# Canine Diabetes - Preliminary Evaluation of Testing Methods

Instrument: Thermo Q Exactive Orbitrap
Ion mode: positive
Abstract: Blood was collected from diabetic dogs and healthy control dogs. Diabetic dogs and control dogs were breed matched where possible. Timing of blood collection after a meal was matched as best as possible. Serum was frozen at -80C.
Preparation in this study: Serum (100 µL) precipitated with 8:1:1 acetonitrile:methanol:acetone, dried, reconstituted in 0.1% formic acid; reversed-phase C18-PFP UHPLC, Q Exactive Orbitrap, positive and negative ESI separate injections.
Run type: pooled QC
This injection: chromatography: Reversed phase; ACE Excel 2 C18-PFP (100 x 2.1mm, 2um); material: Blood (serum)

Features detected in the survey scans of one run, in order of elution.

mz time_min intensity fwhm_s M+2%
227.944 0.71 9.5e5 1 -
205.154 0.71 8.0e5 1 -
264.972 0.71 7.6e5 1 -
177.024 0.71 7.2e5 2 -
243.918 0.71 5.9e5 1 -
285.902 0.71 5.6e5 1 -
378.924 0.71 4.6e5 1 -
301.876 0.71 4.6e5 1 -
224.113 0.71 3.8e5 2 -
287.899 0.71 3.6e5 1 -
303.873 0.71 3.5e5 1 -
229.941 0.71 3.2e5 1 -
345.857 0.71 3.0e5 1 -
221.041 0.71 2.9e5 2 -
259.027 0.71 2.9e5 1 -
361.832 0.71 2.5e5 1 -
324.927 0.71 2.5e5 1 -
318.969 0.71 1.6e6 1 63
248.998 0.71 1.1e6 1 -
85.028 0.71 1.0e6 1 -
180.003 0.71 9.3e5 1 -
163.978 0.71 8.0e5 2 -
306.957 0.71 5.4e5 1 -
376.927 0.71 4.6e5 1 -
184.073 0.71 4.3e5 1 -
221.987 0.71 4.3e5 1 -
334.942 0.71 4.1e5 1 -
222.987 0.71 4.0e5 2 -
322.931 0.71 3.7e5 1 -
250.995 0.71 3.7e5 1 -
276.984 0.71 3.5e5 1 -
336.940 0.71 3.4e5 1 -
308.953 0.71 3.1e5 1 -
225.034 0.71 3.0e5 2 -
237.961 0.71 2.9e5 1 -
266.969 0.71 2.7e5 1 -
176.115 0.71 2.6e5 1 -
364.915 0.71 2.5e5 1 -
157.122 0.71 7.3e5 65 -
171.137 0.71 5.9e5 24 -
316.054 0.71 5.6e5 1 -
350.048 0.71 5.2e5 1 -
359.090 0.71 3.5e5 1 -
338.035 0.71 3.5e5 1 -
408.006 0.71 2.9e5 1 -
84.044 0.72 8.2e5 1 -
101.071 0.72 6.4e5 2 -
215.069 0.72 4.8e5 1 -
337.108 0.72 3.1e5 1 -
85.065 0.72 3.0e5 8 -
153.127 0.72 3.3e5 8 -
74.060 0.72 1.4e6 3 -
134.045 0.72 1.1e6 2 -
148.073 0.72 1.0e6 2 -
167.021 0.72 8.4e5 2 -
206.124 0.72 5.3e5 1 -
111.080 0.72 4.4e5 24 -
144.065 0.72 4.3e5 8 -
298.051 0.72 4.1e5 2 -
98.984 0.72 3.2e5 3 -
99.080 0.72 2.8e5 3 -
85.028 0.73 2.0e6 2 -
325.112 0.73 1.4e6 2 -
97.028 0.73 1.4e6 2 -
180.086 0.73 9.8e5 6 -
171.089 0.73 9.6e5 2 -
155.106 0.73 5.1e5 89 -
154.047 0.73 4.6e5 2 -
88.039 0.73 3.6e5 3 -
232.140 0.73 3.5e5 2 -
109.028 0.73 3.5e5 2 -
96.067 0.73 2.9e5 2 -
349.121 0.73 2.5e5 2 -
115.075 0.73 1.3e6 12 -
315.126 0.73 9.9e5 1 -
143.106 0.73 8.7e5 24 -
183.086 0.73 5.6e5 2 -
115.039 0.73 4.5e5 3 -
177.123 0.73 8.3e5 2 -
139.111 0.73 4.2e5 24 -
174.019 0.74 1.4e6 2 -
152.037 0.74 1.0e6 2 -
87.044 0.74 8.7e5 5 -
189.993 0.74 5.1e5 2 -
173.128 0.74 3.0e5 3 -
148.096 0.74 2.4e5 2 -
391.101 0.74 7.9e5 1 -
105.054 0.74 4.7e5 3 -
407.074 0.74 3.3e5 1 -
133.068 0.74 2.8e5 3 -
223.092 0.75 1.2e6 2 -
468.140 0.75 1.1e6 1 -
446.158 0.75 4.9e5 1 -
484.114 0.75 3.2e5 1 -
241.102 0.75 1.2e6 2 -
123.065 0.75 3.2e5 3 -
241.129 0.75 2.7e5 2 -
537.194 0.75 2.5e5 2 -
122.069 0.76 1.3e6 2 -
154.134 0.76 7.1e5 1 -
204.009 0.76 1.2e6 2 11
220.105 0.76 8.0e5 2 -
83.022 0.76 7.0e5 4 -
191.139 0.76 1.2e6 1 -
150.112 0.76 1.1e6 1 -
178.107 0.76 7.5e5 2 -
102.066 0.76 3.2e5 3 -
236.079 0.76 2.5e5 2 -
175.071 0.77 2.8e5 2 -
214.058 0.77 1.8e6 2 7
192.024 0.77 3.8e5 2 -
156.042 0.78 2.0e6 1 -
308.217 0.78 6.5e5 1 -
292.149 0.78 6.1e5 1 -
306.213 0.78 5.6e5 1 -
164.128 0.78 4.4e5 1 -
315.163 0.78 3.2e5 1 -
210.016 0.78 3.2e5 2 -
305.113 0.78 2.6e5 1 -
220.066 0.78 3.9e5 2 -
273.120 0.78 6.6e5 1 -
75.044 0.78 5.1e5 2 -
180.043 0.78 3.9e5 2 -
149.027 0.78 3.8e5 2 -
309.128 0.78 3.2e5 3 -
181.008 0.78 2.4e5 2 -
93.055 0.79 1.2e6 2 -
102.091 0.79 6.9e5 28 -
122.027 0.79 5.9e5 4 -
119.034 0.79 5.3e5 3 -
113.071 0.79 3.4e5 2 -
207.097 0.79 2.5e5 2 -
177.007 0.79 1.3e6 2 -
129.091 0.79 1.1e6 49 -
115.036 0.79 1.0e6 2 -
185.153 0.79 3.9e5 9 -
149.940 0.79 2.8e5 2 -
100.075 0.79 2.5e5 12 -
205.081 0.79 8.2e5 5 -
141.091 0.79 6.9e5 102 -
265.022 0.79 3.1e5 6 -
100.050 0.79 2.9e5 1 -
163.060 0.80 7.7e5 3 -
134.027 0.80 5.9e5 2 -
88.076 0.80 5.9e5 9 -
203.138 0.80 4.4e5 2 -
113.096 0.80 4.1e5 9 -
139.531 0.80 3.4e5 2 -
100.029 0.80 3.4e5 3 -
86.060 0.80 3.3e5 8 -
95.523 0.80 3.0e5 1 -
114.091 0.80 2.8e5 11 -
141.127 0.80 2.8e5 9 -
181.032 0.80 9.0e5 2 -
144.992 0.80 3.5e5 4 -
70.013 0.80 3.2e5 2 -
134.081 0.80 1.7e6 3 -
113.032 0.80 1.1e6 2 -
79.018 0.80 9.3e5 2 -
310.112 0.80 4.9e5 3 -
88.023 0.80 4.6e5 2 -
161.092 0.80 3.6e5 2 -
119.083 0.81 9.2e5 2 -
148.038 0.81 4.2e5 2 -
73.040 0.81 3.4e5 2 -
116.046 0.81 7.4e5 2 -
114.055 0.81 6.7e5 4 -
125.096 0.81 6.1e5 60 -
222.096 0.81 4.9e5 2 -
237.107 0.81 3.9e5 2 -
141.036 0.81 3.1e5 2 -
204.086 0.82 8.5e5 3 -
229.070 0.82 6.8e5 1 -
147.036 0.82 3.8e5 2 -
263.070 0.82 3.8e5 1 -
241.129 0.82 3.3e5 2 -
249.027 0.82 1.6e6 3 -
121.068 0.82 7.2e5 2 -
105.104 0.82 6.0e5 2 -
162.076 0.82 5.8e5 3 -
125.060 0.82 4.0e5 96 -
214.065 0.82 3.6e5 2 -
153.091 0.82 3.6e5 9 -
224.112 0.82 3.0e5 2 -
150.022 0.82 3.0e5 2 -
189.073 0.82 2.8e5 2 -
274.080 0.82 2.4e5 2 -
115.087 0.82 1.8e6 2 -
111.044 0.82 1.2e6 3 -
413.096 0.82 9.3e5 2 -
192.035 0.82 9.0e5 2 -
274.068 0.82 8.9e5 2 -
265.000 0.82 7.9e5 3 -
204.562 0.82 7.3e5 2 -
191.102 0.82 6.4e5 2 -
213.567 0.82 4.7e5 2 -
83.049 0.82 3.7e5 4 -
203.031 0.82 3.1e5 3 -
193.054 0.82 3.0e5 1 -
167.091 0.82 3.0e5 2 -
